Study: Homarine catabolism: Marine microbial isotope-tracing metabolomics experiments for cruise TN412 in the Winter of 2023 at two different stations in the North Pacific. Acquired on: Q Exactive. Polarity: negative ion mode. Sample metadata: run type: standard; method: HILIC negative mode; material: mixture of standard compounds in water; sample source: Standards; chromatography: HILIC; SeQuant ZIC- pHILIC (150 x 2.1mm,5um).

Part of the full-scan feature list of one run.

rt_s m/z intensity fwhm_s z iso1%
903 158.054 6.2e4 56 - -
903 234.099 5.5e4 12 - -
903 93.020 5.5e4 29 - -
903 179.093 5.4e4 15 - -
903 226.933 5.3e4 7 - -
903 102.019 5.3e4 14 - -
903 251.105 5.2e4 38 - -
903 181.051 5.0e4 15 - -
903 160.087 4.6e4 6 - -
903 77.013 4.3e4 7 - -
903 112.003 4.1e4 15 - -
904 197.083 5.6e4 53 - -
904 170.072 4.2e4 10 - -
905 107.049 4.4e4 26 - -
906 199.073 1.0e5 17 - -
906 168.077 7.0e4 49 - -
907 103.998 2.5e5 22 - -
907 115.029 1.4e5 24 - -
907 225.089 1.3e5 45 - -
907 186.067 5.2e4 28 - -
908 121.028 1.1e5 21 - -
908 194.930 9.2e4 18 - -
909 232.084 7.9e4 48 - -
909 244.084 4.2e4 5 - -
910 213.074 1.5e5 6 - -
910 179.057 1.3e5 56 - -
910 137.940 1.1e5 30 - -
910 182.046 7.1e4 23 - -
910 126.019 6.8e4 12 - -
910 69.016 6.7e4 23 - -
910 227.069 5.3e4 10 - -
910 234.923 5.1e4 17 - -
910 176.093 4.9e4 10 - -
910 174.042 4.4e4 10 - -
910 223.073 4.1e4 10 - -
910 100.998 4.0e4 13 - -
911 176.932 1.2e5 18 - -
911 98.963 5.2e4 15 - -
911 151.039 4.4e4 17 - -
912 213.089 1.2e5 52 - -
